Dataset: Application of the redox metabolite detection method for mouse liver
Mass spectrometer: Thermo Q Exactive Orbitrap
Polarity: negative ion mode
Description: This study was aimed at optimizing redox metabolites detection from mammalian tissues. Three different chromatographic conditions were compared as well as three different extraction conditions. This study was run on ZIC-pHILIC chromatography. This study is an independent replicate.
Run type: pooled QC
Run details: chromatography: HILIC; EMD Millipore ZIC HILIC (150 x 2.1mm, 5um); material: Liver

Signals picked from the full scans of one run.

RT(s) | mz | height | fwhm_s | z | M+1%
522 | 355.050 | 4.1e4 | 12 | - | -
522 | 340.204 | 4.1e4 | 17 | - | -
522 | 729.100 | 3.7e4 | 15 | - | -
522 | 195.069 | 3.4e4 | 8 | - | -
522 | 313.061 | 3.3e4 | 9 | - | -
522 | 123.009 | 2.8e4 | 44 | - | -
522 | 395.064 | 2.7e4 | 9 | - | -
522 | 352.094 | 2.5e4 | 11 | - | -
522 | 364.991 | 2.4e4 | 9 | - | -
522 | 174.955 | 2.4e4 | 33 | - | -
522 | 169.098 | 2.3e4 | 30 | - | -
522 | 663.153 | 2.3e4 | 15 | - | -
522 | 328.079 | 2.2e4 | 12 | - | -
522 | 139.076 | 2.2e4 | 12 | - | -
522 | 276.987 | 2.0e4 | 3 | - | -
522 | 293.051 | 2.0e4 | 8 | - | -
522 | 394.081 | 2.0e4 | 9 | - | -
522 | 236.105 | 2.0e4 | 8 | - | -
522 | 563.165 | 1.9e4 | 8 | - | -
522 | 113.036 | 1.9e4 | 6 | - | -
523 | 348.025 | 1.4e5 | 16 | - | -
523 | 310.102 | 5.9e4 | 12 | - | -
523 | 261.059 | 2.4e4 | 9 | - | -
524 | 331.555 | 1.5e5 | 15 | - | -
524 | 99.009 | 1.4e5 | 8 | - | -
524 | 196.979 | 1.2e5 | 14 | - | -
524 | 176.044 | 1.1e5 | 15 | - | -
524 | 353.090 | 9.6e4 | 11 | 1 | 18
524 | 361.008 | 8.2e4 | 14 | - | -
524 | 546.172 | 5.9e4 | 8 | - | -
524 | 224.083 | 5.9e4 | 3 | - | -
524 | 266.151 | 4.0e4 | 10 | - | -
524 | 130.023 | 3.8e4 | 30 | - | -
524 | 100.040 | 3.4e4 | 30 | - | -
524 | 111.020 | 3.3e4 | 9 | - | -
524 | 229.987 | 3.3e4 | 4 | - | -
524 | 334.071 | 3.1e4 | 24 | - | -
524 | 181.029 | 3.1e4 | 12 | - | -
524 | 453.989 | 2.9e4 | 9 | - | -
524 | 445.083 | 2.7e4 | 9 | - | -
524 | 391.001 | 2.6e4 | 15 | - | -
524 | 259.977 | 2.5e4 | 6 | - | -
524 | 377.003 | 2.3e4 | 15 | - | -
524 | 96.009 | 2.2e4 | 6 | - | -
524 | 397.227 | 2.1e4 | 8 | - | -
524 | 462.097 | 2.1e4 | 9 | - | -
524 | 363.999 | 2.0e4 | 14 | - | -
524 | 432.921 | 1.9e4 | 8 | - | -
525 | 334.126 | 9.6e4 | 9 | - | -
525 | 287.512 | 7.4e4 | 12 | - | -
525 | 305.065 | 3.5e4 | 10 | - | -
525 | 360.011 | 2.2e4 | 11 | - | -
525 | 217.029 | 1.2e5 | 9 | - | -
525 | 686.104 | 8.0e4 | 11 | 1 | 23
525 | 369.029 | 5.6e4 | 13 | - | -
525 | 309.174 | 5.3e4 | 21 | - | -
525 | 163.073 | 4.7e4 | 12 | - | -
525 | 125.001 | 3.4e4 | 12 | - | -
525 | 258.047 | 3.2e4 | 6 | - | -
525 | 105.936 | 3.1e4 | 35 | - | -
525 | 393.066 | 2.9e4 | 11 | - | -
525 | 707.119 | 2.7e4 | 8 | - | -
525 | 277.033 | 2.6e4 | 8 | - | -
525 | 326.043 | 2.3e4 | 12 | - | -
525 | 349.029 | 2.3e4 | 15 | - | -
525 | 155.059 | 2.2e4 | 9 | - | -
525 | 418.943 | 2.0e4 | 3 | - | -
525 | 530.105 | 1.9e4 | 8 | - | -
525 | 505.247 | 1.8e4 | 8 | - | -
525 | 360.124 | 1.8e4 | 8 | - | -
527 | 289.124 | 7.8e4 | 12 | - | -
527 | 170.028 | 4.1e4 | 283 | - | -
527 | 196.011 | 3.2e4 | 21 | - | -
527 | 163.113 | 3.0e4 | 24 | - | -
527 | 397.080 | 2.6e4 | 15 | - | -
527 | 315.058 | 2.0e4 | 9 | - | -
527 | 331.056 | 1.9e4 | 11 | - | -
527 | 231.099 | 1.9e4 | 5 | - | -
527 | 378.085 | 1.9e4 | 9 | - | -
528 | 331.093 | 3.8e4 | 16 | - | -
528 | 199.134 | 3.1e4 | 6 | - | -
528 | 183.103 | 3.1e4 | 220 | - | -
528 | 383.047 | 2.7e4 | 10 | - | -
528 | 397.045 | 2.7e4 | 5 | - | -
528 | 441.052 | 2.6e4 | 7 | - | -
528 | 123.009 | 2.2e4 | 6 | - | -
528 | 248.065 | 2.1e4 | 5 | - | -
528 | 254.078 | 2.1e4 | 8 | - | -
529 | 273.092 | 6.9e4 | 20 | - | -
530 | 130.051 | 5.2e4 | 18 | - | -
530 | 685.137 | 5.0e4 | 14 | - | -
530 | 352.077 | 4.2e4 | 7 | - | -
530 | 356.976 | 3.4e4 | 7 | - | -
530 | 107.050 | 2.6e4 | 6 | - | -
530 | 431.031 | 2.2e4 | 6 | - | -
530 | 372.067 | 2.1e4 | 5 | - | -
530 | 262.153 | 2.0e4 | 5 | - | -
530 | 249.171 | 2.0e4 | 9 | - | -
531 | 125.018 | 9.6e4 | 7 | - | -
531 | 192.023 | 8.1e4 | 16 | - | -
531 | 551.068 | 7.7e4 | 7 | - | -
531 | 72.993 | 5.8e4 | 21 | - | -
531 | 144.038 | 2.3e4 | 6 | - | -
531 | 389.034 | 2.0e4 | 4 | - | -
532 | 529.087 | 8.8e4 | 8 | 1 | 8
533 | 478.069 | 1.2e5 | 9 | 1 | 22
533 | 175.085 | 1.0e5 | 9 | - | -
533 | 378.073 | 1.0e5 | 15 | - | -
533 | 125.024 | 6.8e4 | 34 | - | -
533 | 149.010 | 3.6e4 | 10 | - | -
533 | 353.201 | 2.0e4 | 3 | - | -
533 | 381.025 | 1.8e4 | 6 | - | -
534 | 570.998 | 1.3e5 | 6 | 1 | 34
534 | 260.993 | 3.0e4 | 3 | - | -
534 | 257.981 | 1.3e5 | 4 | - | -
534 | 365.037 | 1.3e5 | 19 | 1 | 17
534 | 500.051 | 6.3e4 | 9 | - | -
534 | 319.048 | 4.2e4 | 6 | - | -
534 | 259.985 | 4.2e4 | 4 | - | -
534 | 364.991 | 4.0e4 | 4 | - | -
534 | 221.182 | 3.7e4 | 4 | - | -
534 | 269.028 | 3.5e4 | 9 | - | -
534 | 305.065 | 3.1e4 | 4 | - | -
534 | 339.057 | 3.0e4 | 9 | - | -
534 | 349.059 | 3.0e4 | 7 | - | -
534 | 516.236 | 2.8e4 | 4 | - | -
534 | 310.126 | 2.7e4 | 4 | - | -
535 | 544.070 | 1.2e5 | 13 | - | -
536 | 189.004 | 1.7e5 | 19 | - | -
536 | 520.036 | 1.2e5 | 8 | - | -
536 | 149.046 | 9.2e4 | 15 | - | -
536 | 603.085 | 8.6e4 | 7 | - | -
536 | 571.054 | 8.2e4 | 7 | 1 | 44
536 | 372.032 | 5.7e4 | 10 | - | -
536 | 269.212 | 4.0e4 | 3 | - | -
536 | 545.051 | 3.4e4 | 4 | - | -
536 | 257.028 | 3.4e4 | 4 | - | -
536 | 308.981 | 3.0e4 | 7 | - | -
536 | 349.043 | 2.9e4 | 4 | - | -
536 | 369.057 | 2.7e4 | 7 | - | -
536 | 485.207 | 2.4e4 | 3 | - | -
536 | 433.132 | 2.3e4 | 3 | - | -
537 | 161.009 | 9.4e4 | 19 | - | -
537 | 92.022 | 7.2e4 | 206 | - | -
537 | 514.019 | 3.8e4 | 13 | - | -
537 | 404.113 | 3.1e4 | 3 | - | -
537 | 506.096 | 2.7e4 | 13 | - | -
537 | 603.161 | 2.6e4 | 4 | - | -
537 | 691.070 | 2.5e4 | 6 | - | -
537 | 386.066 | 2.5e4 | 4 | - | -
537 | 506.039 | 2.4e4 | 4 | - | -
537 | 319.099 | 2.3e4 | 7 | - | -
537 | 270.252 | 2.3e4 | 4 | - | -
539 | 125.018 | 1.6e5 | 15 | - | -
539 | 350.050 | 1.0e5 | 13 | - | -
539 | 234.992 | 9.0e4 | 16 | - | -
539 | 102.020 | 5.1e4 | 21 | - | -
539 | 362.050 | 4.8e4 | 9 | - | -
539 | 337.996 | 4.7e4 | 15 | - | -
539 | 389.014 | 4.5e4 | 12 | - | -
539 | 373.027 | 4.1e4 | 7 | - | -
539 | 353.097 | 3.9e4 | 6 | - | -
539 | 316.035 | 3.6e4 | 10 | - | -
539 | 354.065 | 3.5e4 | 3 | - | -
539 | 242.079 | 3.4e4 | 6 | - | -
539 | 375.016 | 2.9e4 | 7 | - | -
539 | 328.117 | 2.5e4 | 3 | - | -
540 | 83.014 | 1.8e5 | 19 | - | -
540 | 278.999 | 1.7e5 | 36 | - | -
540 | 233.155 | 1.7e5 | 426 | - | -
540 | 209.031 | 1.4e5 | 27 | - | -
540 | 385.063 | 1.3e5 | 21 | - | -
540 | 96.977 | 1.2e5 | 27 | - | -
540 | 368.056 | 1.1e5 | 13 | - | -
540 | 323.025 | 9.6e4 | 4 | - | -
540 | 678.139 | 9.4e4 | 7 | 1 | 40
540 | 144.111 | 8.3e4 | 306 | - | -
540 | 228.081 | 6.6e4 | 4 | - | -
540 | 357.027 | 6.6e4 | 4 | - | -
540 | 267.233 | 5.8e4 | 4 | - | -
540 | 393.013 | 5.4e4 | 16 | - | -
540 | 235.121 | 4.8e4 | 6 | - | -
540 | 498.040 | 4.0e4 | 4 | - | -
540 | 304.070 | 3.9e4 | 4 | - | -
540 | 298.047 | 3.6e4 | 6 | - | -
540 | 383.046 | 3.5e4 | 6 | - | -
540 | 608.161 | 3.2e4 | 4 | - | -
540 | 538.082 | 3.1e4 | 4 | - | -
540 | 521.080 | 2.8e4 | 6 | - | -
541 | 493.053 | 1.7e5 | 15 | - | -
542 | 110.025 | 1.4e5 | 147 | - | -
542 | 441.181 | 1.3e5 | 10 | 1 | 27
542 | 321.014 | 1.3e5 | 13 | - | -
542 | 112.988 | 1.2e5 | 22 | - | -
542 | 171.103 | 1.2e5 | 303 | - | -
542 | 197.022 | 8.7e4 | 12 | - | -
542 | 393.049 | 8.6e4 | 15 | - | -
542 | 326.188 | 7.9e4 | 4 | - | -
542 | 693.123 | 7.6e4 | 9 | 1 | 41
542 | 426.938 | 6.3e4 | 3 | - | -
